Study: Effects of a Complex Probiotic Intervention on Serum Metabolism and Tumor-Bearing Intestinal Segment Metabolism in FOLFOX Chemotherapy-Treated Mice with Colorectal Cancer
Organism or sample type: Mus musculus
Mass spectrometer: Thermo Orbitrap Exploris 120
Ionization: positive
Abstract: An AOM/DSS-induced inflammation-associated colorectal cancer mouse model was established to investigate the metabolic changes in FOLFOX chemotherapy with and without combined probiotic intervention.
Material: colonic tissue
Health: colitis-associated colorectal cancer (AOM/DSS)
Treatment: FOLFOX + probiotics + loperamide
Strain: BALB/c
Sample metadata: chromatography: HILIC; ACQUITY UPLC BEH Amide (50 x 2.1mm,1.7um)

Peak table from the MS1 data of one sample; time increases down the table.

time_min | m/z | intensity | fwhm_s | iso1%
4.65 | 341.988 | 3.2e5 | 9 | -
4.65 | 304.098 | 2.9e5 | 9 | -
4.65 | 249.637 | 2.9e5 | 4 | -
4.65 | 992.549 | 2.8e5 | 7 | -
4.65 | 386.216 | 2.3e5 | 5 | -
4.66 | 263.051 | 1.1e6 | 8 | -
4.66 | 883.681 | 9.2e5 | 3 | -
4.66 | 883.933 | 9.1e5 | 3 | -
4.66 | 499.973 | 3.0e5 | 8 | -
4.66 | 799.242 | 2.5e5 | 7 | -
4.67 | 623.686 | 8.2e5 | 3 | 104
4.67 | 308.679 | 5.4e5 | 3 | -
4.67 | 655.936 | 5.3e5 | 3 | -
4.67 | 393.235 | 3.7e5 | 3 | -
4.67 | 823.391 | 3.5e5 | 3 | -
4.67 | 545.961 | 2.8e5 | 3 | -
4.67 | 574.069 | 2.7e5 | 3 | -
4.67 | 443.965 | 2.4e5 | 11 | -
4.68 | 763.354 | 1.4e6 | 2 | -
4.68 | 340.028 | 9.0e5 | 11 | -
4.68 | 184.140 | 6.7e5 | 8 | -
4.68 | 656.079 | 6.5e5 | 3 | -
4.68 | 656.223 | 5.6e5 | 3 | -
4.68 | 655.793 | 5.4e5 | 3 | -
4.68 | 345.078 | 4.7e5 | 5 | -
4.68 | 184.105 | 4.0e5 | 8 | -
4.68 | 765.257 | 3.9e5 | 3 | -
4.68 | 473.248 | 3.3e5 | 3 | -
4.68 | 570.268 | 2.4e5 | 3 | -
4.68 | 234.650 | 2.3e5 | 5 | -
4.69 | 366.691 | 5.1e5 | 2 | -
4.69 | 326.014 | 4.7e5 | 10 | -
4.69 | 363.999 | 2.9e5 | 10 | -
4.69 | 352.064 | 2.7e5 | 9 | -
4.69 | 605.266 | 2.3e5 | 3 | -
4.71 | 375.224 | 1.5e6 | 3 | -
4.71 | 474.754 | 1.0e6 | 3 | 42
4.71 | 435.258 | 5.8e5 | 4 | 34
4.71 | 357.934 | 2.6e5 | 12 | -
4.71 | 414.884 | 2.4e5 | 12 | -
4.71 | 770.996 | 2.3e5 | 3 | -
4.71 | 704.341 | 2.3e5 | 3 | -
4.72 | 437.261 | 1.3e6 | 3 | 47
4.72 | 442.747 | 3.7e5 | 3 | 61
4.72 | 760.803 | 3.3e5 | 7 | -
4.72 | 761.054 | 2.7e5 | 3 | -
4.73 | 708.373 | 1.2e6 | 2 | -
4.73 | 708.708 | 6.9e5 | 3 | -
4.73 | 358.700 | 5.7e5 | 3 | 44
4.73 | 429.738 | 5.4e5 | 2 | 47
4.73 | 323.697 | 5.0e5 | 2 | -
4.73 | 709.043 | 3.4e5 | 3 | -
4.73 | 793.599 | 3.1e5 | 3 | -
4.73 | 868.970 | 2.7e5 | 3 | 145
4.73 | 770.592 | 2.7e5 | 3 | -
4.73 | 695.576 | 2.7e5 | 3 | -
4.73 | 760.929 | 2.2e5 | 5 | -
4.74 | 332.686 | 6.9e5 | 3 | 38
4.74 | 384.539 | 6.5e5 | 3 | 57
4.74 | 655.843 | 5.5e5 | 3 | -
4.74 | 832.086 | 3.0e5 | 3 | -
4.74 | 216.632 | 2.7e5 | 3 | -
4.74 | 755.083 | 2.5e5 | 3 | -
4.74 | 315.079 | 2.2e5 | 8 | -
4.75 | 260.148 | 5.0e5 | 3 | -
4.75 | 334.672 | 3.0e5 | 3 | -
4.75 | 316.689 | 2.8e5 | 3 | -
4.76 | 701.722 | 1.5e6 | 2 | -
4.76 | 133.097 | 1.1e6 | 23 | -
4.76 | 556.310 | 6.6e5 | 3 | -
4.76 | 291.156 | 6.5e5 | 4 | 32
4.76 | 148.060 | 6.2e5 | 9 | -
4.76 | 556.059 | 5.4e5 | 3 | -
4.76 | 627.201 | 4.9e5 | 2 | -
4.77 | 116.070 | 2.5e6 | 33 | -
4.77 | 300.682 | 1.5e6 | 3 | 26
4.77 | 451.240 | 7.3e5 | 9 | 63
4.77 | 590.825 | 4.8e5 | 3 | 62
4.77 | 115.086 | 2.7e5 | 30 | -
4.77 | 508.268 | 2.5e5 | 3 | -
4.77 | 413.256 | 2.4e5 | 3 | -
4.77 | 203.134 | 2.2e5 | 10 | -
4.78 | 724.049 | 2.9e6 | 3 | 113
4.78 | 692.044 | 1.3e6 | 3 | 111
4.78 | 437.476 | 3.7e5 | 3 | -
4.78 | 213.075 | 3.6e5 | 7 | -
4.80 | 197.101 | 1.2e6 | 7 | -
4.80 | 358.185 | 6.2e5 | 7 | -
4.80 | 203.140 | 4.8e5 | 17 | -
4.80 | 295.078 | 4.7e5 | 5 | -
4.80 | 349.231 | 2.7e5 | 5 | -
4.81 | 128.070 | 5.9e5 | 33 | -
4.81 | 175.099 | 3.7e5 | 5 | -
4.81 | 175.140 | 3.5e5 | 9 | -
4.81 | 317.060 | 3.0e5 | 7 | -
4.81 | 179.091 | 2.6e5 | 7 | -
4.81 | 445.751 | 2.4e5 | 3 | -
4.82 | 175.128 | 1.8e6 | 14 | 6
4.82 | 305.186 | 3.1e5 | 26 | -
4.82 | 583.812 | 2.8e5 | 4 | -
